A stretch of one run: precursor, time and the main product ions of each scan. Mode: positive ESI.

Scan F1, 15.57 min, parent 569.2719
313.2542 4
215.0584 4
178.0930 4
178.0533 15
177.0551 100
163.0380 43
145.0296 7

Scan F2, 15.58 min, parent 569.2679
178.0596 13
177.0543 100
163.0383 23
145.0274 5

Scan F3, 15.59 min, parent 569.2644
178.0580 13
177.0545 100
163.0378 15
145.0297 4

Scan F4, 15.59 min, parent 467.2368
467.2429 73
433.2270 24
391.2127 16
374.2053 10
373.2060 42
331.1950 19
319.1917 24
313.1795 19
302.1815 11
301.1807 100
283.1723 8
255.1721 9
231.1011 20
227.0974 9
221.0812 22
218.0845 10
217.0852 16
203.0770 9
194.0870 18
193.0838 54
109.1009 46
107.0502 41

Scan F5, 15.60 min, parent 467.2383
467.2431 100
391.2139 11
374.2400 10
373.1993 42
331.1902 17
319.1984 10
313.1803 29
302.1856 14
301.1777 100
245.1165 14
231.1003 33
221.0802 14
219.1062 10
217.0849 27
205.0915 12
194.0960 14
193.0864 91
191.0671 10
149.0600 16
109.1011 72
107.0491 53
67.0531 13

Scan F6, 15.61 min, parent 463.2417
313.2173 6
301.1880 10
189.1063 6
147.0466 7
132.0492 13
131.0491 100
121.1220 6
109.1019 8
103.0548 10

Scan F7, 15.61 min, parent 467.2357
467.2420 92
373.2059 27
331.1862 19
320.1827 13
319.2380 14
319.1870 25
313.1747 19
302.1823 23
301.1818 100
283.1650 19
245.1184 16
231.1007 35
227.1087 14
221.0789 25
217.0848 38
205.0865 14
203.0652 16
193.0858 71
149.0550 14
110.1059 14
109.1024 54
107.0476 75

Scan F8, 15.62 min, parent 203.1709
161.1284 7
160.1273 7
159.1123 7
147.1174 24
145.1027 10
134.1106 8
133.1013 56
121.1209 8
121.0988 10
119.0876 23
109.1006 14
109.0620 6
107.0849 17
105.0697 100
95.0868 24
93.0723 15
91.0551 17
81.0693 16
79.0541 9
78.0412 7
77.0358 6
67.0532 12

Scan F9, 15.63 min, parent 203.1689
159.1216 6
148.1240 6
147.1179 24
145.1069 6
134.1066 7
133.0994 57
131.0890 6
121.1037 11
119.0863 51
117.0709 16
109.1024 19
107.0840 11
106.0752 6
105.0707 100
95.0855 34
93.0698 14
91.0535 20
81.0673 11
77.0374 8
69.0692 17
68.0614 6
67.0512 14

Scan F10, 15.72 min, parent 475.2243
459.2421 14
458.2293 20
457.2188 100
429.2213 5
345.1717 27
327.1633 22
299.1606 5
281.1932 12
271.0979 5
265.1991 5
245.0819 5
243.0471 5
233.0862 6
231.0572 6
219.0629 10
175.1103 6
131.0678 10
113.0651 5
109.1003 29
97.1002 5
69.0710 6
67.0631 7

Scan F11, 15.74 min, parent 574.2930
524.2375 8
523.2307 21
498.2568 15
497.2512 100
458.0955 6
331.1691 6
324.2090 7
302.1829 6
301.1862 20
283.1664 6
217.0982 7
193.0873 11
179.0719 18

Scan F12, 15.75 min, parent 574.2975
524.2712 5
523.2338 17
499.2485 7
498.2568 32
497.2485 100
302.1767 5
301.1783 15
273.0990 5
246.1441 6
232.1001 5
193.0883 10
179.0679 11
177.0574 5
163.0340 10
153.1394 5
137.0599 4
125.1262 5

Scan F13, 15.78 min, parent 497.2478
319.1931 16
302.1829 18
301.1793 100
283.1661 18
231.1013 24
227.1847 13
227.1053 12
217.0881 19
205.0846 19
194.0874 13
193.0853 72
184.0727 53
179.0691 39
177.0559 15
175.0710 11
164.0396 16
163.0442 68
138.0614 13
137.0583 68
135.0674 11
109.1019 40
67.0606 11

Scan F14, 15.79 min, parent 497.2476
497.2542 74
319.1931 15
302.1855 13
301.1803 74
283.1632 19
255.1787 12
231.1052 9
217.1178 8
217.0837 11
205.0877 14
203.1011 7
193.0851 52
184.0728 57
180.0793 7
179.0695 44
177.0537 20
164.0409 11
163.0385 100
138.0619 11
137.1181 6
137.0596 58
109.1007 32

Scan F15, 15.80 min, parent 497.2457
319.1923 17
302.1819 15
301.1796 94
283.1686 17
245.1212 9
231.1015 13
228.1885 4
227.1893 4
217.0831 15
205.0863 14
194.0907 7
193.0852 54
191.0733 8
184.0732 42
180.0790 6
179.0711 34
177.0579 10
164.0470 12
163.0403 100
137.0596 64
109.1012 28
67.0534 5

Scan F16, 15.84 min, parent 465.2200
319.1888 11
303.1833 4
302.1780 4
301.1791 25
284.1858 4
283.1642 5
241.1385 4
232.0991 4
231.1006 9
218.0849 5
217.0830 8
215.0623 6
194.1136 4
193.1567 4
193.0883 6
165.0526 13
148.0454 12
147.0449 100
119.0438 5
109.0999 4
82.0796 4
81.0633 4

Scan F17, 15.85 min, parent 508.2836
492.2082 7
491.2039 13
458.2244 10
457.2285 51
432.2501 18
431.2423 100
413.3762 5
387.1801 8
345.1728 6
327.1587 7
320.1929 14
319.1888 79
301.1822 9
298.3001 5
255.1535 5
246.1213 6
193.0852 20
148.0505 8
147.0408 26
109.1020 10

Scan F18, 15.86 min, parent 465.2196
465.2181 9
319.1903 4
302.2268 4
302.1829 5
301.1785 26
283.1595 3
231.0974 8
218.1036 3
217.0935 11
205.0925 3
193.0888 10
165.0553 14
148.0457 15
147.0443 100
131.0846 4
119.0478 4
109.0994 11

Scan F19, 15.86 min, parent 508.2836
491.2112 11
458.2210 9
457.2977 15
457.2129 36
433.2321 6
432.2464 36
431.2446 92
345.1682 8
327.1571 6
320.1902 23
319.1922 100
302.1831 15
301.1843 27
283.1665 7
245.1155 5
194.0851 6
193.0886 21
148.0467 6
147.0428 17
131.0691 5
109.0989 18
104.1025 6

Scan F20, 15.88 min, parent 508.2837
491.2105 3
458.2458 5
457.2214 19
434.2580 3
433.2490 4
432.2484 33
431.2448 100
327.1604 7
320.1935 15
319.1892 97
302.1883 4
301.1825 16
283.1697 6
231.0997 3
217.0858 3
193.0850 12
147.0453 8
131.0676 5
109.0998 17

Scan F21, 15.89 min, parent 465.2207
465.2217 5
319.1931 6
302.1821 6
301.1797 23
231.1022 6
218.0850 3
217.0835 9
193.0860 10
165.0548 11
148.0472 13
147.0435 100
109.0998 5

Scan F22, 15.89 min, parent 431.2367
431.2424 18
320.1971 18
319.1896 100
301.2445 6
301.1783 35
283.1788 14
245.1176 8
231.0990 13
227.1774 7
227.1080 5
217.0978 7
205.0828 10
194.0870 7
193.0856 68
177.0964 5
173.0576 7
131.0697 10
113.0598 7
109.1006 49
81.0697 6
71.0542 5
67.0547 14

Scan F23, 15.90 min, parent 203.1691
161.1319 8
159.1127 11
148.1196 16
147.1167 54
145.1066 7
135.1145 6
133.0991 35
131.0897 9
121.1008 13
119.0856 35
117.0713 6
109.0994 22
107.0851 15
106.0723 8
105.0709 100
95.0851 26
93.0693 23
91.0543 46
81.0687 28
79.0531 20
69.0688 10
67.0539 17

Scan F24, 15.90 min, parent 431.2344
320.1931 28
319.1906 100
302.1763 8
301.1804 28
283.1660 8
245.1134 15
231.1009 8
227.1089 9
218.0891 6
217.0942 8
215.1108 5
205.0927 6
203.1082 6
199.1075 7
194.0840 4
193.0847 68
175.0733 6
147.0835 8
131.0673 11
113.0593 5
109.1012 41
67.0523 10

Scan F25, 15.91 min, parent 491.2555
432.2444 22
431.2462 64
327.2119 6
325.1605 5
321.1944 9
320.1891 29
319.1920 100
302.1916 5
301.3154 7
301.1796 41
283.1721 12
262.0457 5
231.1039 6
227.1044 5
217.1270 7
217.0837 7
195.0964 7
194.0922 5
193.0835 35
131.0822 5
109.1040 16
71.0485 7

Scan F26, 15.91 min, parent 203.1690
161.1323 17
159.1194 7
148.1194 8
147.1161 59
145.1018 9
133.1013 37
131.0851 7
121.1024 10
120.0890 6
119.0849 65
117.0680 7
109.1013 20
107.0854 21
106.0740 12
105.0698 100
95.0859 23
93.0708 19
91.0538 54
81.0696 26
79.0535 23
69.0683 13
67.0544 22

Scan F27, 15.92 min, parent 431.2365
431.2427 17
320.1936 21
319.1904 100
302.1835 8
301.1822 20
283.1738 8
245.1168 9
231.1004 10
227.1023 6
217.1154 4
217.0849 7
205.0841 8
194.0877 9
193.0845 70
191.0675 7
175.0730 6
145.0639 4
131.0701 7
113.0609 9
109.1012 38
71.0493 7
67.0541 10

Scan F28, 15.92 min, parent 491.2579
432.2494 30
431.2441 41
346.1793 4
321.1958 5
320.1898 28
319.3520 5
319.1895 100
303.1855 6
301.1798 21
283.1584 7
265.1546 4
245.1161 4
233.1270 6
227.1086 7
217.0908 9
194.1116 4
193.0856 21
191.0640 4
149.0348 4
131.0703 6
113.0582 5
109.0991 15

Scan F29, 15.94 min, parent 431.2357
320.1955 22
319.1900 100
302.1807 8
301.1813 24
283.1671 8
245.1139 5
231.0999 9
227.1085 4
217.0851 8
205.0866 4
194.0879 7
193.0862 62
191.0691 5
175.0767 6
131.0712 5
113.0590 4
110.1068 5
109.1010 41
71.0488 7
69.0691 3
67.0545 7

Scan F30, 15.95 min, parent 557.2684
480.2401 15
479.2425 68
392.2102 8
391.2107 18
374.2114 8
373.2037 22
369.1331 14
332.2520 7
332.1967 10
331.1836 54
314.1834 15
313.2997 10
313.1786 100
295.1587 12
277.1608 7
269.2352 7
257.1095 7
221.0783 25
203.0680 12
193.0435 7
147.0547 8
107.0491 25

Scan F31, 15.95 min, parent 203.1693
161.1342 12
148.1196 8
147.1168 52
145.1001 9
133.1003 44
131.0848 8
121.1003 11
120.0901 5
119.0856 54
117.0697 6
109.1017 20
107.0860 17
106.0730 8
105.0696 100
95.0856 25
93.0705 21
91.0545 45
81.0700 27
79.0541 19
77.0392 6
69.0688 11
67.0551 19

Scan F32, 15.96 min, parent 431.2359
431.2417 17
320.1952 22
319.1893 100
302.1821 7
301.1794 31
283.1715 5
255.1737 4
245.1178 7
231.1037 7
227.1055 5
217.0873 8
205.0854 6
203.1063 4
194.0901 7
193.0859 62
191.0696 7
175.0758 4
131.0706 6
113.0596 5
109.1012 43
71.0486 6
67.0542 8

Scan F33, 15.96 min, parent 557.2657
480.2477 13
479.2395 67
391.2054 8
374.1920 6
373.1997 19
369.1389 13
332.1902 20
331.1880 43
314.1855 24
313.1756 100
257.1248 9
247.0961 7
245.1042 7
243.1040 7
229.0865 8
221.0828 37
207.0564 8
204.0680 7
203.0688 11
177.0511 10
147.0422 14
107.0499 15

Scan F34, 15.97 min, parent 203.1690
161.1309 16
160.1224 6
148.1211 9
147.1167 54
145.1012 13
133.1016 46
131.0843 8
121.1007 14
120.0880 6
119.0851 50
117.0684 8
109.1009 20
107.0852 17
106.0744 10
105.0696 100
95.0865 29
93.0702 22
91.0544 39
81.0693 26
79.0532 16
69.0694 11
67.0536 20

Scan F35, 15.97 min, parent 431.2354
320.1938 23
319.1901 100
302.1826 5
301.1786 30
283.1681 8
245.1169 6
231.1014 8
227.1063 7
217.1174 5
217.0862 8
205.0865 5
203.1083 4
194.0884 6
193.0852 68
191.0689 6
175.0741 4
131.0693 6
113.0595 6
110.1032 4
109.1010 46
71.0485 5
67.0543 9

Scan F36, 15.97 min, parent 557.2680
480.2394 19
479.2401 59
391.2106 15
390.6591 6
373.2020 18
370.1464 6
369.1172 10
332.1957 10
331.1955 50
314.1810 23
313.1788 100
287.1959 8
275.1576 6
247.0980 7
221.0845 28
207.0613 9
203.0690 19
193.0520 8
177.0572 14
146.0416 6
111.1089 5
107.0489 19

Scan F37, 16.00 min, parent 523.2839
428.2741 11
427.2466 20
391.2105 22
374.2097 14
373.1994 37
332.1927 28
331.1868 57
314.1786 19
313.1788 82
287.1987 13
271.1668 10
247.0980 8
222.0814 15
221.0816 100
207.0611 10
203.0675 12
163.0398 9
121.1012 8
115.0755 36
109.1038 11
97.0662 22
69.0711 11

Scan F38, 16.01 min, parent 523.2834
427.2492 12
391.2093 25
374.1995 12
373.2000 36
349.1975 9
332.1952 16
331.1886 100
315.1909 8
314.1827 30
313.1805 90
287.2008 9
258.1157 7
257.1201 10
249.1124 7
222.1193 8
222.0831 14
221.0809 79
207.0656 17
203.0668 14
115.0754 44
97.0642 23
69.0688 13

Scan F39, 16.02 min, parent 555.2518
497.2584 5
479.2384 20
451.0627 7
373.1974 9
331.1880 15
313.1797 49
301.1851 5
277.1265 5
249.1085 4
233.0822 8
221.0798 19
178.0628 12
177.0555 100
163.0666 6
145.0242 5
117.0478 4

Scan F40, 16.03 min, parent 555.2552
495.2527 6
480.2397 5
479.3008 9
479.2356 24
461.2803 6
442.3437 5
391.2215 4
373.1960 7
331.1927 8
313.1773 26
301.1812 7
285.2208 5
257.1152 6
232.0998 5
231.1351 5
221.0766 7
195.0647 6
178.0592 16
177.0539 100
145.0275 6
107.0501 11

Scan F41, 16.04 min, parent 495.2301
461.2455 4
441.2326 3
349.1279 3
302.1784 5
301.1755 21
231.1016 6
219.0844 4
217.0823 7
205.0835 7
195.0633 7
193.0848 7
191.0735 4
184.0712 23
181.0475 3
178.0586 11
177.0538 71
164.0418 7
163.0381 100
145.0289 8
137.0586 5
135.0463 3
109.1028 3

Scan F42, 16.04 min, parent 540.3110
523.2162 10
521.2238 18
487.2572 11
427.2461 17
391.2130 19
374.2041 17
373.2471 15
373.1951 44
345.1737 11
332.1925 19
331.1901 100
327.1718 14
317.1365 9
314.1887 16
313.1842 59
257.1188 10
221.0807 50
207.0669 10
177.0538 44
131.0509 22
115.0769 22
97.0664 14

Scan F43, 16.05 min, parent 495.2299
495.2348 14
441.2263 3
319.1896 3
302.1794 6
301.1830 28
283.1726 5
245.1186 4
231.0969 6
227.1056 4
217.0872 7
205.0887 7
195.0648 9
193.0841 12
184.0750 14
179.0639 3
178.0580 9
177.0550 100
163.0392 64
145.0278 6
109.1054 5
104.1059 5

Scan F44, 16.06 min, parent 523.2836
427.2380 21
391.2064 20
374.2103 11
373.2013 40
349.1915 12
332.1917 17
331.1908 100
314.1868 17
313.1754 96
261.1292 9
247.1040 11
222.0852 29
221.0827 93
219.0682 10
207.0639 28
203.0750 26
177.0902 11
115.0742 47
111.0430 10
109.0990 10
97.0638 28
69.0685 10

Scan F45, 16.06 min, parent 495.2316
319.1919 4
302.1855 3
301.1790 22
231.1027 4
217.0869 5
195.0656 8
193.0874 7
184.0717 10
178.0574 11
177.0544 100
163.0401 25
145.0278 6
104.1033 4

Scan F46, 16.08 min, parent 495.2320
495.2370 9
302.1791 5
301.1801 24
231.1061 5
217.0869 6
205.0850 4
195.0659 7
193.0852 6
184.0747 7
178.0585 9
177.0547 100
163.0403 11
145.0262 5
109.1051 4

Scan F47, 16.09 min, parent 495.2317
495.2361 10
302.1819 6
301.1789 26
231.1005 7
217.0855 4
195.0658 8
193.0841 6
184.0746 4
178.0586 14
177.0546 100
163.0379 9
145.0287 4

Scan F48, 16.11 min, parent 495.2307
495.2341 9
302.1847 5
301.1798 22
231.1010 5
217.0856 5
195.0649 7
193.0872 6
184.0755 6
178.0573 10
177.0548 100
163.0396 6
104.1077 4

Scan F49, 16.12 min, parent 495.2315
302.1831 5
301.1796 21
231.1012 6
217.0850 5
195.0641 7
193.0865 7
184.0714 12
178.0581 14
177.0541 100
163.0389 4
145.0275 3
109.0993 4
104.1049 7

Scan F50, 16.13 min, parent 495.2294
495.2328 8
302.1826 3
301.1784 25
231.1001 5
217.0861 5
195.0642 8
193.0854 6
184.0732 13
178.0585 12
177.0544 100
163.0376 8
145.0322 4
109.1003 5
104.1065 9

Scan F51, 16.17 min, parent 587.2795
511.2515 9
510.2629 36
509.2527 93
491.2372 10
465.2772 12
391.2045 10
381.1387 9
374.2112 10
373.1991 15
332.1931 14
331.1904 28
314.1899 20
313.1789 100
287.1962 16
257.1047 11
223.0621 34
221.0807 48
207.0649 13
203.0723 17
179.0716 58
177.0539 29
137.0591 34

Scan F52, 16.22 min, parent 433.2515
431.2383 14
321.2108 16
320.1951 28
319.1921 52
304.1961 21
303.1966 100
302.1940 8
301.1765 11
231.1056 25
229.1231 8
227.1113 10
218.0866 9
217.0841 10
203.1054 9
195.0703 9
194.0835 11
193.0855 70
179.0733 10
131.0703 28
113.0595 11
109.1018 38
71.0505 20

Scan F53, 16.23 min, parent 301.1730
231.1004 7
215.1114 4
193.0874 10
175.0814 6
157.0820 4
110.1060 11
109.1008 100
81.0694 6
72.0878 5
69.0685 6
67.0539 16

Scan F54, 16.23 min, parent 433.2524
431.2411 10
321.2059 7
320.1935 24
319.1871 35
304.1988 21
303.1940 100
302.2029 6
301.1795 14
285.1815 5
218.0920 6
217.1192 6
194.0902 13
193.0831 46
191.0672 6
175.0774 12
171.1025 5
131.0701 28
113.0565 11
109.0995 31
95.0894 5
71.0479 19
69.0688 8

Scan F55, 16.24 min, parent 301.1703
301.1696 5
217.0804 4
205.0778 3
193.0889 18
175.0973 5
175.0721 6
147.0856 4
110.1056 8
109.1011 100
81.0723 7
69.0680 3
68.0583 3
67.0555 12

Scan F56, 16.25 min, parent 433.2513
431.2335 4
321.2032 8
320.1953 16
319.1927 33
304.1986 31
303.1961 100
302.1976 7
301.1770 7
285.1837 6
245.1156 4
217.0891 5
203.1034 4
194.0883 12
193.0874 44
177.0854 4
175.0763 9
139.0614 4
131.0707 17
113.0580 5
109.1019 18
71.0501 21
67.0531 6

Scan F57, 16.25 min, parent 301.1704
231.1033 5
193.1268 4
193.0857 17
176.0788 3
175.0759 9
173.0552 3
110.1041 9
109.1012 100
81.0713 8
79.0526 4
67.0551 25

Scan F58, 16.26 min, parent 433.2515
431.2325 4
321.2011 12
320.1966 17
319.1900 26
304.1992 21
303.1958 100
302.1873 5
301.1776 9
231.0990 4
219.1017 4
218.0884 3
205.0907 6
194.0899 8
193.0851 58
187.0878 4
175.0777 5
131.0710 16
113.0586 9
110.1047 7
109.1012 13
71.0486 11
67.0530 4

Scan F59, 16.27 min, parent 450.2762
433.2601 3
321.2055 9
304.1987 26
303.1937 100
285.1870 6
194.0884 3
193.0863 27
131.0709 21
113.0602 6
109.0991 4
71.0483 8

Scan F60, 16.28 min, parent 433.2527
431.2414 4
321.1982 10
320.1943 17
319.1898 34
305.2127 3
304.1992 17
303.1955 100
302.1869 5
301.1806 7
285.1795 7
219.0949 4
217.0847 5
205.0869 4
194.0865 6
193.0854 58
191.0714 3
179.0704 4
175.0748 6
131.0694 22
113.0602 11
109.1018 12
71.0489 23

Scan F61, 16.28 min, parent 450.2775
433.2952 3
433.2416 4
322.2029 4
321.2082 16
304.2001 22
303.1958 100
194.0905 4
193.0877 16
131.0715 21
113.0622 6
71.0473 7

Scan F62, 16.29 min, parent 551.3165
474.2773 10
473.2883 44
456.2787 11
455.3541 8
455.2826 29
373.1951 9
333.1968 8
331.1858 31
315.1844 6
314.1885 26
313.1827 100
287.2542 6
257.1416 9
253.1849 5
247.0931 7
245.1293 6
221.0779 16
207.0642 7
203.0675 25
201.0524 7
125.0915 13
97.0987 6

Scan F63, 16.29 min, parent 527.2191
523.6569 3
511.2315 6
510.2155 30
509.2189 98
508.2148 4
507.2006 7
381.0992 5
347.1786 5
346.1647 3
329.1778 15
327.1603 3
303.2036 3
275.3322 3
207.0678 3
181.0529 4
164.0445 13
163.0384 100

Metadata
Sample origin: Eremophila scaberula
Mass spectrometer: micrOTOF-Q II
Phylogenetic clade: h14
Material: leaf extract
Setting: southwestern temperate
Data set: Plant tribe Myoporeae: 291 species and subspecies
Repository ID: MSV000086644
